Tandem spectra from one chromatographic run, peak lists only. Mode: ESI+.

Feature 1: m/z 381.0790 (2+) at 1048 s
Ion at 381.0787, int. 999; Ion at 305.1573, int. 693; Ion at 255.1737, int. 689; Ion at 167.7074, int. 686; Ion at 112.5415, int. 682; Ion at 72.0834, int. 671; Ion at 302.0132, int. 655; Ion at 75.8231, int. 603

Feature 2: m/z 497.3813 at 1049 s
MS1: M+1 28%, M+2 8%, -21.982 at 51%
Ion at 497.3800, int. 999; Ion at 181.0941, int. 628; Ion at 339.3483, int. 578; Ion at 314.8732, int. 544; Ion at 102.9486, int. 519; Ion at 92.0267, int. 507

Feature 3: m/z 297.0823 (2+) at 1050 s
Ion at 299.0608, int. 999; Ion at 283.0296, int. 182; Ion at 281.0500, int. 98

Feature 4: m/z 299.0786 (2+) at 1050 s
Ion at 301.0587, int. 999; Ion at 285.0276, int. 165; Ion at 283.0480, int. 107

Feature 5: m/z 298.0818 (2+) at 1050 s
Ion at 300.0616, int. 999; Ion at 284.0303, int. 185; Ion at 282.0505, int. 85

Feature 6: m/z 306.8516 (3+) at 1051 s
Ion at 164.9201, int. 999; Ion at 306.8508, int. 292

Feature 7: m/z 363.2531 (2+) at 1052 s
Ion at 149.0231, int. 999; Ion at 57.0700, int. 861; Ion at 164.9194, int. 58; Ion at 109.6337, int. 48; Ion at 272.5279, int. 47; Ion at 117.1575, int. 46; Ion at 301.0793, int. 44; Ion at 88.9261, int. 44; Ion at 131.9187, int. 43; Ion at 311.2073, int. 42; Ion at 269.1130, int. 42; Ion at 272.4984, int. 42; Ion at 232.2438, int. 41

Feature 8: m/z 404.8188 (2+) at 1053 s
Ion at 164.9202, int. 999; Ion at 284.8692, int. 181; Ion at 306.8510, int. 164

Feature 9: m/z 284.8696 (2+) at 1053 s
Ion at 164.9202, int. 999

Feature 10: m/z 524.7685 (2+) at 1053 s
Ion at 306.8510, int. 999; Ion at 164.9201, int. 929; Ion at 284.8692, int. 561; Ion at 404.8175, int. 55; Ion at 426.8009, int. 52

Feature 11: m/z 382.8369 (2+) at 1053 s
Ion at 164.9202, int. 999; Ion at 284.8693, int. 172; Ion at 142.9383, int. 67

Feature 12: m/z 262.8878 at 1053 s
Ion at 262.8876, int. 999; Ion at 238.0146, int. 361

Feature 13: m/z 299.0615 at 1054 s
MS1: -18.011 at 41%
Ion at 285.0272, int. 999; Ion at 283.0487, int. 472; Ion at 299.0604, int. 175; Ion at 73.0466, int. 130; Ion at 268.9966, int. 113; Ion at 91.0573, int. 105; Ion at 267.0160, int. 61; Ion at 227.0397, int. 60; Ion at 95.0860, int. 54; Ion at 89.9608, int. 52

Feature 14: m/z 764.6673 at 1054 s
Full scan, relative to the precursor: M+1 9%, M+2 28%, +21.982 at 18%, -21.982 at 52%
Ion at 306.8514, int. 999; Ion at 426.7991, int. 516; Ion at 448.7816, int. 320; Ion at 164.9203, int. 148; Ion at 142.9383, int. 89; Ion at 284.8683, int. 87; Ion at 91.9912, int. 84; Ion at 546.7509, int. 78; Ion at 135.9891, int. 56; Ion at 720.7632, int. 53; Ion at 672.7473, int. 52; Ion at 288.1086, int. 49; Ion at 382.9501, int. 47; Ion at 241.9603, int. 46; Ion at 143.8420, int. 46; Ion at 101.8548, int. 41

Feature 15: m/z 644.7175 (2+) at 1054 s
Ion at 306.8511, int. 999; Ion at 426.8007, int. 336; Ion at 164.9199, int. 227; Ion at 284.8684, int. 221; Ion at 404.8170, int. 69

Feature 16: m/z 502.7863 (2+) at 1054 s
Ion at 164.9202, int. 999; Ion at 284.8693, int. 506; Ion at 306.8510, int. 319

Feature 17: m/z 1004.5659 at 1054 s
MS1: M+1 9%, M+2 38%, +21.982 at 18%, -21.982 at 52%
Ion at 590.7128, int. 999; Ion at 448.7820, int. 792; Ion at 710.6618, int. 314; Ion at 568.7284, int. 248; Ion at 91.9915, int. 196; Ion at 848.1514, int. 142; Ion at 688.6755, int. 135; Ion at 805.7646, int. 128; Ion at 306.8484, int. 125; Ion at 442.1362, int. 125; Ion at 598.1660, int. 119; Ion at 295.2267, int. 112; Ion at 106.0265, int. 98

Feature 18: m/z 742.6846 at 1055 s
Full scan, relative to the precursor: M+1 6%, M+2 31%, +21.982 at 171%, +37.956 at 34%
Ion at 306.8511, int. 999; Ion at 426.7999, int. 381; Ion at 284.8693, int. 179; Ion at 164.9206, int. 114; Ion at 404.8160, int. 85; Ion at 546.7444, int. 67; Ion at 213.9233, int. 46; Ion at 449.4332, int. 46; Ion at 408.7381, int. 44

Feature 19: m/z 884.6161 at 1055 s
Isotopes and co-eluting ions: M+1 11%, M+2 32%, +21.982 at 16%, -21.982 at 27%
Ion at 448.7792, int. 999; Ion at 91.9911, int. 529; Ion at 306.8499, int. 453; Ion at 568.7360, int. 453; Ion at 698.3605, int. 313; Ion at 590.7098, int. 304; Ion at 505.0575, int. 219; Ion at 164.9203, int. 212; Ion at 229.8127, int. 199; Ion at 254.1781, int. 197; Ion at 276.8327, int. 195; Ion at 117.8541, int. 181; Ion at 215.8526, int. 179

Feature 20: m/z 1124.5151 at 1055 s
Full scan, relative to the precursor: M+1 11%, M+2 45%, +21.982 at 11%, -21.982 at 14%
Ion at 590.7126, int. 999; Ion at 710.6566, int. 396; Ion at 732.6411, int. 187; Ion at 830.6095, int. 167; Ion at 1088.2506, int. 130; Ion at 448.7821, int. 127; Ion at 795.1292, int. 126; Ion at 618.4249, int. 121; Ion at 842.7136, int. 119; Ion at 424.3477, int. 113; Ion at 437.5127, int. 102; Ion at 88.9617, int. 99; Ion at 120.9106, int. 91

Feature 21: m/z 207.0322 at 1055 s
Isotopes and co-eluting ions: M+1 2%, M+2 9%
Ion at 207.0319, int. 999; Ion at 155.0960, int. 400; Ion at 95.9998, int. 341

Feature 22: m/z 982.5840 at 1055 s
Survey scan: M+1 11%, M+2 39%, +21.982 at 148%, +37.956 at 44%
Ion at 568.7304, int. 999; Ion at 448.7830, int. 909; Ion at 688.6707, int. 623; Ion at 306.8521, int. 456; Ion at 426.7959, int. 410; Ion at 590.7079, int. 367; Ion at 355.2124, int. 293; Ion at 166.9849, int. 267; Ion at 379.3627, int. 249; Ion at 330.3252, int. 226

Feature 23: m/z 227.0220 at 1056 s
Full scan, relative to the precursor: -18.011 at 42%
Ion at 123.0801, int. 999; Ion at 121.1013, int. 514; Ion at 157.1224, int. 349; Ion at 109.0635, int. 299; Ion at 55.0543, int. 274; Ion at 54.9206, int. 260

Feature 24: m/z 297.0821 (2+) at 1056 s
Ion at 299.0610, int. 999; Ion at 283.0298, int. 195; Ion at 281.0503, int. 96

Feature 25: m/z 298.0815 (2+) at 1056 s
Ion at 300.0614, int. 999; Ion at 284.0300, int. 191; Ion at 282.0512, int. 89

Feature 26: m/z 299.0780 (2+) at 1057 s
Ion at 301.0586, int. 999; Ion at 285.0274, int. 176; Ion at 283.0490, int. 81

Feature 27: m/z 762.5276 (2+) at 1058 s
Ion at 577.5176, int. 999; Ion at 57.0700, int. 288; Ion at 81.0697, int. 230; Ion at 95.0853, int. 196; Ion at 71.0854, int. 176; Ion at 83.0853, int. 144; Ion at 249.0980, int. 139; Ion at 123.1163, int. 137; Ion at 320.9341, int. 129; Ion at 274.1903, int. 126; Ion at 97.1011, int. 121; Ion at 106.5752, int. 118; Ion at 93.0694, int. 112; Ion at 422.1665, int. 112; Ion at 109.1011, int. 109; Ion at 85.1007, int. 105; Ion at 82.4633, int. 103; Ion at 69.0700, int. 98; Ion at 77.6853, int. 96; Ion at 53.8394, int. 74

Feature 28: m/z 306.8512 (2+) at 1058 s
Ion at 164.9202, int. 999; Ion at 306.8500, int. 83; Ion at 130.0495, int. 62

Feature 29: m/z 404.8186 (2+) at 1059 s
Ion at 164.9202, int. 999; Ion at 284.8692, int. 169; Ion at 306.8509, int. 142

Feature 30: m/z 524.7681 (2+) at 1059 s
Ion at 164.9202, int. 999; Ion at 306.8511, int. 953; Ion at 284.8691, int. 520; Ion at 404.8172, int. 55; Ion at 426.7979, int. 52

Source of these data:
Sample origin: Homo sapiens
Mass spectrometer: Thermo Q Exactive Orbitrap
Run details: method: reversed phase C18, positive mode; material: lung cancer cells; time: 24 hours; strain: A549; genotype: wild type; chromatography: Reversed phase; Phenomenex Kinetex C18 (150 x 2.1mm,2.6um)
Data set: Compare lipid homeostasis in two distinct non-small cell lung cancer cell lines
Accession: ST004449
